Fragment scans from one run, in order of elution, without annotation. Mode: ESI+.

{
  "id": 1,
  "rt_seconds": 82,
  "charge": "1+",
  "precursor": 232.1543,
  "Mz": [214.143, 132.102, 115.095, 115.075, 114.091, 105.033, 101.060, 96.081, 91.055, 83.050, 81.034, 69.070, 55.055],
  "ab": [276, 170, 37, 31, 999, 25, 47, 48, 53, 26, 22, 41, 57]
}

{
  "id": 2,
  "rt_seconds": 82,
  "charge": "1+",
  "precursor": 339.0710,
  "Mz": [279.050, 261.040, 233.044, 231.029, 229.049, 215.034, 205.049, 204.037, 203.034, 177.054, 177.018, 164.042, 163.039, 147.044],
  "ab": [49, 42, 30, 108, 23, 38, 46, 48, 999, 25, 41, 22, 391, 20]
}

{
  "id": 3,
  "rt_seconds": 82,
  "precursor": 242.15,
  "Mz": [242.150, 175.091, 174.087, 156.077, 128.082, 113.091, 112.087, 84.960, 69.070],
  "ab": [192, 35, 999, 405, 92, 21, 630, 49, 334]
}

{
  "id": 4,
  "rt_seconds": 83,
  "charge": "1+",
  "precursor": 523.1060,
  "Mz": [523.105, 361.053, 259.916, 223.237, 156.965, 134.987, 100.053, 97.017, 93.086, 68.946],
  "ab": [605, 999, 55, 42, 43, 44, 43, 38, 46, 44]
}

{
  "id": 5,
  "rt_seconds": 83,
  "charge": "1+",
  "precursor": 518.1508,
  "Mz": [483.238, 291.050, 279.050, 268.800, 261.039, 233.045, 231.029, 215.034, 205.049, 204.038, 203.034, 189.055, 177.019, 163.039, 127.039, 97.029, 85.029],
  "ab": [20, 81, 188, 21, 97, 119, 150, 90, 30, 31, 999, 21, 77, 155, 32, 39, 196]
}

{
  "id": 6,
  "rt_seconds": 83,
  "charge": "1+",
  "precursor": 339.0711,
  "Mz": [279.050, 261.039, 233.044, 232.033, 231.029, 229.049, 215.034, 205.051, 204.037, 203.034, 177.018, 164.042, 163.039, 147.044],
  "ab": [45, 54, 22, 25, 113, 24, 44, 42, 225, 999, 37, 50, 309, 25]
}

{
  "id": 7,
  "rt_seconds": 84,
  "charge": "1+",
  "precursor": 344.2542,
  "Mz": [327.226, 326.243, 244.202, 228.159, 227.175, 226.191, 214.144, 131.118, 115.095, 114.092, 96.081, 89.060],
  "ab": [109, 141, 120, 119, 359, 21, 21, 195, 21, 999, 60, 59]
}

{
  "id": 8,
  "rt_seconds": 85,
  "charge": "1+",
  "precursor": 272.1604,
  "Mz": [172.072, 170.092, 156.077, 142.061, 130.061, 115.070, 114.092, 114.066, 69.070],
  "ab": [39, 210, 819, 51, 94, 25, 47, 999, 46]
}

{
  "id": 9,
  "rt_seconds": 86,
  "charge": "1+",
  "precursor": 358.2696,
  "Mz": [358.268, 341.243, 340.259, 245.186, 228.159, 227.175, 209.164, 132.102, 131.118, 114.091, 96.081, 69.070],
  "ab": [69, 77, 47, 137, 364, 327, 68, 74, 66, 999, 81, 26]
}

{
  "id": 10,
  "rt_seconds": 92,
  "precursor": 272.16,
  "Mz": [272.160, 254.149, 213.143, 212.139, 200.103, 195.131, 194.129, 193.953, 188.103, 171.076, 170.092, 166.134, 156.077, 149.963, 146.080, 128.082, 114.066, 103.922, 102.091, 101.060, 86.060, 86.035, 84.081, 79.022, 69.071, 62.019, 61.011, 58.066],
  "ab": [999, 310, 25, 673, 43, 24, 412, 28, 39, 30, 713, 86, 210, 27, 138, 95, 84, 34, 42, 40, 73, 463, 156, 24, 23, 31, 23, 34]
}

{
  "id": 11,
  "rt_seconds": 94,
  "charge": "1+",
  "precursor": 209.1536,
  "Mz": [209.153, 203.938, 191.143, 185.928, 173.132, 165.127, 163.148, 153.091, 151.112, 149.132, 149.096, 135.080, 133.101, 125.096, 121.101, 109.101, 107.086, 99.081, 97.101, 95.086, 93.070, 83.086, 83.050, 81.070, 69.070, 69.034, 64.097, 55.055],
  "ab": [538, 220, 320, 110, 150, 105, 253, 263, 557, 285, 891, 182, 155, 999, 372, 174, 472, 175, 217, 180, 154, 105, 209, 114, 144, 149, 102, 120]
}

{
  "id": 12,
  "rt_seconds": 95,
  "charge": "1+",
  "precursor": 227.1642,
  "Mz": [209.153, 203.938, 191.143, 191.106, 173.132, 167.004, 163.148, 158.092, 153.091, 151.112, 149.132, 149.096, 135.080, 131.086, 125.096, 121.101, 114.092, 111.081, 109.101, 107.086, 99.081, 97.101, 95.086, 93.070, 85.065, 83.050, 69.070, 69.034],
  "ab": [115, 70, 93, 71, 63, 149, 70, 65, 210, 186, 76, 474, 73, 71, 999, 154, 138, 85, 83, 178, 93, 38, 88, 62, 141, 95, 101, 154]
}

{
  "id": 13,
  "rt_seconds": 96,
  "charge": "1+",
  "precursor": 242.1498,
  "Mz": [174.087, 157.081, 156.077, 116.046, 114.066, 98.035, 86.035, 69.070],
  "ab": [373, 27, 780, 999, 810, 20, 82, 335]
}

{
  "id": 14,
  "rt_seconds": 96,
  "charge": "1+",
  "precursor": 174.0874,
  "Mz": [174.087, 156.077, 116.046, 114.066, 98.035, 86.060, 86.035, 59.050],
  "ab": [25, 279, 999, 884, 45, 41, 104, 33]
}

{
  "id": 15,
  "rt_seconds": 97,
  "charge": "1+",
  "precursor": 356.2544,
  "Mz": [244.202, 227.175, 226.192, 208.133, 207.149, 190.123, 131.118, 114.092, 113.108, 113.060, 96.081, 85.065, 69.070],
  "ab": [51, 124, 30, 200, 22, 54, 114, 999, 26, 92, 74, 123, 24]
}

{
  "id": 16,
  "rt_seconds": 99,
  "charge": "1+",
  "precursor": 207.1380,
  "Mz": [207.138, 189.127, 184.969, 174.985, 174.104, 171.117, 165.128, 161.133, 149.096, 147.117, 147.081, 147.044, 140.082, 137.096, 133.101, 123.117, 123.081, 121.101, 119.086, 119.049, 107.086, 105.070, 95.086, 93.070, 85.065, 69.071, 69.034, 67.055],
  "ab": [249, 221, 390, 109, 40, 40, 119, 252, 475, 160, 81, 66, 204, 65, 68, 87, 715, 175, 268, 79, 184, 84, 999, 68, 109, 156, 42, 136]
}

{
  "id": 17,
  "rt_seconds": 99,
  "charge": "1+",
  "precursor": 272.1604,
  "Mz": [240.133, 222.124, 198.124, 186.087, 180.113, 172.072, 170.092, 144.077, 130.050, 114.066, 113.054, 112.051, 102.055, 69.070, 60.056],
  "ab": [134, 65, 84, 85, 104, 999, 45, 69, 23, 47, 21, 942, 92, 295, 21]
}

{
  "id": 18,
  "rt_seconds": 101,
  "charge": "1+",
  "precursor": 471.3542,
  "Mz": [471.354, 454.334, 453.343, 453.084, 435.334, 359.275, 358.270, 342.246, 341.243, 340.259, 322.248, 245.186, 237.086, 229.163, 228.159, 227.175, 226.191, 209.165, 153.018, 132.102, 114.092, 113.961, 113.108, 96.081, 84.907, 69.071, 63.933, 63.929],
  "ab": [498, 106, 344, 27, 43, 31, 536, 36, 380, 251, 269, 402, 25, 36, 803, 552, 85, 380, 40, 111, 999, 21, 80, 252, 20, 26, 329, 51]
}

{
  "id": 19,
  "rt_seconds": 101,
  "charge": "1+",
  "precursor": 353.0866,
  "Mz": [325.070, 297.077, 293.066, 275.055, 245.044, 219.065, 218.053, 217.049, 177.055, 145.029, 114.092],
  "ab": [265, 59, 46, 33, 97, 59, 49, 999, 165, 40, 55]
}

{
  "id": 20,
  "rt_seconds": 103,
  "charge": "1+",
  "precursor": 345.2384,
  "Mz": [327.228, 245.186, 228.159, 227.175, 214.143, 137.059, 132.102, 115.076, 114.092, 96.081, 55.055],
  "ab": [217, 159, 582, 102, 30, 65, 154, 37, 999, 65, 36]
}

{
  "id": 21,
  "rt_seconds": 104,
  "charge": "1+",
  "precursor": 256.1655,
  "Mz": [256.165, 238.155, 196.144, 188.103, 171.096, 170.092, 150.951, 146.081, 134.956, 128.082, 110.071, 86.060, 69.070],
  "ab": [226, 55, 40, 372, 34, 999, 23, 35, 34, 107, 53, 22, 181]
}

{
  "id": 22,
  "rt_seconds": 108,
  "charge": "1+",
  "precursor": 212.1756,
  "Mz": [212.176, 194.165, 188.925, 185.071, 167.070, 144.113, 135.117, 126.103, 119.086, 119.060, 109.101, 107.086, 95.086, 93.070, 88.076, 84.056, 83.086, 79.055, 69.070, 67.055, 60.056],
  "ab": [999, 84, 21, 19, 74, 628, 49, 844, 17, 22, 63, 155, 56, 136, 96, 95, 17, 19, 261, 21, 400]
}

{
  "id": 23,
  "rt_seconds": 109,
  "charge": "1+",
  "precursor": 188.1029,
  "Mz": [188.103, 171.096, 170.092, 146.081, 142.097, 128.082, 126.103, 111.079, 110.072, 86.061],
  "ab": [224, 27, 999, 26, 41, 155, 22, 54, 160, 48]
}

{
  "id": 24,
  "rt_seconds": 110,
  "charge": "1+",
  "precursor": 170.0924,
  "Mz": [170.092, 142.097, 138.066, 126.103, 111.079, 110.072, 109.076, 100.076, 99.092, 89.071, 85.076, 84.081, 58.066],
  "ab": [999, 89, 31, 97, 377, 721, 25, 15, 28, 16, 44, 161, 20]
}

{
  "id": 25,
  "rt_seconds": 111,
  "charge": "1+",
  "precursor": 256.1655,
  "Mz": [256.165, 196.144, 188.103, 171.096, 170.092, 142.098, 128.082, 110.071, 69.070],
  "ab": [178, 25, 593, 41, 999, 21, 152, 58, 204]
}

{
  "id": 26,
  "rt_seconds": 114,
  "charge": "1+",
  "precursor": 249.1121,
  "Mz": [249.112, 234.088, 231.101, 221.117, 219.101, 216.078, 206.093, 204.078, 199.075, 189.091, 188.926, 187.075, 175.075, 173.060, 172.052, 171.080, 170.914, 170.072, 161.096, 159.080, 157.064, 146.073, 145.065, 143.086, 141.070, 131.086, 129.070, 128.062],
  "ab": [999, 39, 294, 87, 39, 114, 41, 376, 110, 342, 168, 624, 39, 91, 44, 178, 106, 96, 269, 839, 169, 39, 75, 96, 70, 365, 290, 41]
}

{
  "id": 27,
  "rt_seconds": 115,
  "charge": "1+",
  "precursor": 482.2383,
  "Mz": [371.148, 263.122, 262.118, 245.092, 212.100, 211.096, 209.080, 194.089, 193.086, 181.086, 179.070, 177.055, 167.070, 165.091, 163.039, 151.075, 150.068, 149.060, 137.060, 133.065, 105.070],
  "ab": [23, 32, 321, 29, 42, 727, 40, 61, 999, 25, 51, 86, 132, 80, 33, 58, 30, 49, 25, 64, 50]
}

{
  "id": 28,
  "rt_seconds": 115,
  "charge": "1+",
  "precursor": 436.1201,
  "Mz": [399.097, 381.087, 369.086, 363.076, 353.092, 352.079, 351.076, 340.078, 339.076, 338.073, 337.070, 335.082, 325.097, 324.094, 323.090, 316.079, 315.076, 314.074, 313.070, 311.081, 310.078, 309.074, 297.066, 286.069, 285.065, 284.063, 283.060, 273.066],
  "ab": [119, 203, 55, 176, 80, 48, 227, 75, 405, 106, 112, 58, 289, 96, 112, 176, 999, 372, 331, 206, 76, 80, 75, 170, 959, 508, 462, 52]
}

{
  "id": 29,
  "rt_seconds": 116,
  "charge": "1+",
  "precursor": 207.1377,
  "Mz": [207.138, 189.127, 184.970, 171.116, 165.128, 161.132, 151.075, 149.096, 147.117, 147.080, 145.101, 131.085, 125.060, 124.120, 123.117, 123.081, 121.101, 119.086, 109.101, 109.065, 107.086, 105.070, 95.086, 93.070, 86.032, 85.029, 81.070],
  "ab": [315, 133, 48, 34, 38, 40, 57, 200, 123, 51, 37, 20, 110, 47, 804, 57, 117, 68, 190, 39, 61, 42, 36, 24, 31, 999, 83]
}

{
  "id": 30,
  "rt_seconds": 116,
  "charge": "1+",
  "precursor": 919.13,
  "Mz": [680.056, 679.051, 678.050, 661.042, 651.051, 650.047, 649.043, 637.034, 636.033, 623.058, 622.053, 621.047, 608.038, 607.031, 451.011, 432.997, 427.010, 415.011, 409.000, 403.011, 397.000, 385.000, 370.983, 366.989, 357.006, 354.989, 283.059, 64.047],
  "ab": [232, 599, 233, 478, 285, 824, 939, 320, 348, 235, 786, 704, 422, 366, 403, 243, 392, 441, 475, 741, 989, 961, 221, 999, 255, 744, 257, 306]
}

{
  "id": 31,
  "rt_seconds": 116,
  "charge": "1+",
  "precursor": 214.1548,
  "Mz": [214.155, 196.145, 169.153, 168.150, 146.092, 128.118, 128.082, 111.056, 101.091, 100.087, 88.076, 86.060, 84.081, 69.071, 69.034, 61.040, 60.056, 58.066],
  "ab": [98, 37, 52, 999, 185, 68, 208, 28, 24, 966, 27, 27, 61, 475, 23, 33, 57, 128]
}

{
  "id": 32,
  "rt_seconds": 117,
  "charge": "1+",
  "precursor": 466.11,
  "Mz": [305.055, 304.053, 303.050, 97.029, 85.029, 69.034, 61.029],
  "ab": [37, 329, 999, 34, 118, 28, 26]
}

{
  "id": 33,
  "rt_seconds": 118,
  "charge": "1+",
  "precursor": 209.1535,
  "Mz": [209.153, 203.938, 191.143, 185.928, 173.133, 163.148, 153.091, 151.112, 149.132, 149.096, 135.081, 133.101, 125.096, 121.101, 111.081, 109.101, 109.065, 107.086, 99.081, 97.102, 95.086, 93.070, 83.086, 83.049, 81.070, 69.071, 69.034, 55.055],
  "ab": [531, 310, 396, 134, 169, 243, 278, 520, 260, 486, 206, 175, 999, 345, 148, 165, 105, 437, 118, 200, 193, 143, 108, 218, 136, 138, 189, 130]
}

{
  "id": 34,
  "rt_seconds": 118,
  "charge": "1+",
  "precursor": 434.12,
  "Mz": [415.102, 398.094, 397.091, 380.086, 379.081, 368.084, 367.081, 361.071, 352.090, 351.086, 350.074, 349.069, 343.081, 338.074, 337.070, 324.095, 323.091, 314.074, 313.070, 311.054, 310.078, 309.075, 297.075, 295.061, 284.064, 283.060, 271.060, 63.974],
  "ab": [51, 91, 167, 68, 111, 44, 77, 62, 46, 74, 36, 73, 82, 140, 278, 101, 233, 363, 999, 39, 49, 107, 62, 90, 302, 799, 43, 36]
}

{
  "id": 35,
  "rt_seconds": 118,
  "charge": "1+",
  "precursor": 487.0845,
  "Mz": [487.083, 403.010, 384.999, 366.990, 326.033, 325.031, 324.024, 264.049, 243.247, 185.042, 165.065, 153.018, 130.089, 124.914, 63.958],
  "ab": [213, 63, 63, 393, 38, 402, 999, 37, 40, 406, 39, 272, 41, 39, 28]
}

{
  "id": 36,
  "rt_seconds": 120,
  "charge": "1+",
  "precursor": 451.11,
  "Mz": [289.060, 288.058, 287.055],
  "ab": [303, 999, 499]
}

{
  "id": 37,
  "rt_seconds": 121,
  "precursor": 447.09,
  "Mz": [286.047, 258.049, 257.044],
  "ab": [566, 110, 999]
}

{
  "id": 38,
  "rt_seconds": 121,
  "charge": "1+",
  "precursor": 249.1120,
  "Mz": [249.112, 231.101, 221.117, 219.100, 218.093, 216.078, 204.078, 199.075, 189.091, 188.925, 188.081, 187.075, 175.075, 173.060, 171.080, 170.072, 169.076, 161.096, 159.080, 157.065, 145.065, 144.057, 143.086, 141.070, 133.065, 131.086, 129.070, 128.062],
  "ab": [999, 228, 60, 63, 61, 137, 344, 86, 280, 71, 53, 495, 52, 57, 161, 107, 79, 266, 721, 181, 78, 61, 89, 68, 69, 337, 228, 63]
}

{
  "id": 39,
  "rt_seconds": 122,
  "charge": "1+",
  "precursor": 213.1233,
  "Mz": [145.061, 103.059, 102.055, 88.076, 70.074, 69.071, 69.034, 63.913],
  "ab": [506, 25, 999, 78, 24, 626, 137, 72]
}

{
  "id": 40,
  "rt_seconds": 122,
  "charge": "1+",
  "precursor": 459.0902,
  "Mz": [459.090, 431.682, 327.047, 232.989, 213.794, 175.000, 155.031, 107.085, 101.024, 63.030],
  "ab": [999, 52, 282, 52, 43, 72, 63, 44, 39, 45]
}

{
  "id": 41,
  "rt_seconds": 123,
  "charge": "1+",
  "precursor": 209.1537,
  "Mz": [209.153, 203.938, 185.965, 185.928, 173.132, 166.131, 165.127, 151.112, 149.132, 149.096, 147.116, 142.097, 137.132, 137.096, 135.080, 123.117, 123.081, 121.101, 109.101, 109.065, 107.086, 95.086, 95.049, 83.050, 81.070, 81.034, 69.070, 69.034],
  "ab": [166, 139, 34, 65, 28, 78, 999, 87, 70, 95, 27, 45, 29, 27, 27, 62, 86, 134, 27, 98, 77, 52, 62, 45, 32, 76, 49, 88]
}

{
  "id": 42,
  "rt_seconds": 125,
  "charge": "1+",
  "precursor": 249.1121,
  "Mz": [249.112, 231.101, 221.117, 216.078, 205.084, 204.078, 203.070, 199.075, 198.068, 189.091, 187.075, 175.075, 174.067, 173.060, 171.080, 170.073, 169.076, 161.096, 159.080, 157.065, 145.065, 144.057, 143.086, 141.070, 133.065, 131.086, 129.070, 65.019],
  "ab": [999, 242, 57, 126, 56, 338, 58, 96, 61, 279, 595, 56, 50, 65, 161, 64, 59, 210, 773, 148, 69, 70, 79, 61, 61, 299, 208, 58]
}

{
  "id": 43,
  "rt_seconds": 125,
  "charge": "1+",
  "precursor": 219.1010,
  "Mz": [219.101, 201.091, 192.962, 191.107, 190.094, 189.091, 187.074, 186.067, 175.075, 174.068, 170.072, 169.065, 160.052, 159.080, 159.007, 158.072, 157.065, 157.011, 152.967, 150.951, 141.070, 134.956, 131.086, 129.070, 63.891, 61.011],
  "ab": [455, 417, 93, 56, 66, 999, 39, 127, 125, 470, 38, 128, 33, 330, 181, 82, 178, 94, 36, 39, 143, 77, 296, 146, 134, 51]
}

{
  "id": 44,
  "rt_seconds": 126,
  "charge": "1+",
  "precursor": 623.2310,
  "Mz": [623.228, 413.157, 235.092, 234.086, 233.077, 232.070, 219.064, 203.052, 201.037, 185.042, 95.011],
  "ab": [55, 278, 79, 999, 58, 56, 49, 212, 55, 39, 33]
}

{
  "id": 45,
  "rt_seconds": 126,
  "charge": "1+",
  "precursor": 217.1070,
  "Mz": [217.107, 199.096, 173.081, 157.011, 156.073, 155.070, 129.055, 127.075, 113.060, 112.048, 111.044, 101.060, 89.060, 89.024, 87.045, 85.065, 83.086, 83.050, 55.055],
  "ab": [203, 26, 386, 129, 49, 999, 77, 77, 25, 27, 651, 148, 80, 51, 48, 41, 30, 184, 96]
}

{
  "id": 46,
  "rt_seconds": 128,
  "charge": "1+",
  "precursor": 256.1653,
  "Mz": [188.103, 170.092, 157.081, 156.077, 130.061, 114.066, 69.071],
  "ab": [26, 104, 21, 737, 194, 999, 194]
}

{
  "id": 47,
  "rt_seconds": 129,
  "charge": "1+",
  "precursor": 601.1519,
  "Mz": [601.153, 585.055, 455.094, 331.994, 331.100, 329.051, 294.045, 293.042, 271.058, 243.086, 199.053, 107.038, 74.063, 73.101],
  "ab": [916, 39, 175, 33, 734, 44, 49, 999, 40, 57, 40, 35, 31, 32]
}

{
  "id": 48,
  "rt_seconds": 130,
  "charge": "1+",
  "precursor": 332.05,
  "Mz": [332.048, 317.024, 316.021, 301.026, 300.996, 300.022, 299.018, 283.995, 272.027, 271.024, 253.013],
  "ab": [181, 170, 559, 25, 27, 353, 999, 26, 47, 188, 30]
}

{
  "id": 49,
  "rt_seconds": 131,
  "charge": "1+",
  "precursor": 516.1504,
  "Mz": [433.114, 415.101, 398.094, 397.091, 379.082, 367.080, 361.071, 355.081, 351.086, 349.070, 343.081, 338.073, 337.070, 325.071, 323.091, 314.074, 313.070, 311.054, 309.075, 295.060, 284.063, 283.060, 271.060, 84.045],
  "ab": [57, 234, 60, 450, 292, 213, 50, 20, 131, 51, 108, 26, 392, 57, 150, 109, 999, 62, 64, 223, 106, 791, 205, 26]
}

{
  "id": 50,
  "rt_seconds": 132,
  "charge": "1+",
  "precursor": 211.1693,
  "Mz": [193.159, 175.148, 151.148, 151.112, 149.133, 137.096, 136.120, 135.117, 133.101, 123.117, 123.081, 121.101, 119.086, 110.105, 109.101, 109.065, 107.086, 105.070, 95.086, 93.070, 85.065, 83.086, 83.050, 81.070, 69.071, 69.034, 67.055, 55.055],
  "ab": [90, 165, 148, 105, 62, 166, 47, 704, 185, 112, 131, 91, 200, 49, 999, 154, 205, 44, 331, 78, 43, 103, 125, 179, 161, 73, 92, 79]
}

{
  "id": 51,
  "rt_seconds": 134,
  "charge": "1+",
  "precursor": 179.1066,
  "Mz": [179.107, 174.985, 162.099, 161.096, 151.112, 150.951, 137.096, 137.060, 135.117, 134.956, 134.104, 133.101, 123.117, 123.045, 121.065, 119.086, 119.050, 113.964, 109.102, 109.065, 107.086, 105.070, 95.050, 93.070, 91.055, 81.070, 79.055, 59.050],
  "ab": [999, 15, 14, 258, 24, 31, 23, 22, 32, 76, 27, 555, 20, 21, 56, 44, 17, 20, 25, 18, 326, 90, 20, 126, 38, 16, 13, 22]
}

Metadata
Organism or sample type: Euphorbiaceae
Acquired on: Q-Exactive Plus
Preparation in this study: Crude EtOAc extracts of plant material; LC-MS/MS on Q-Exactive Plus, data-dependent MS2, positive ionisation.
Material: plant crude extract
Setting: New Caledonia
Extract: ethyl acetate
Method: Q-Exactive Plus, ddMS2, positive mode
Study: New Caledonian Euphorbiaceae part2
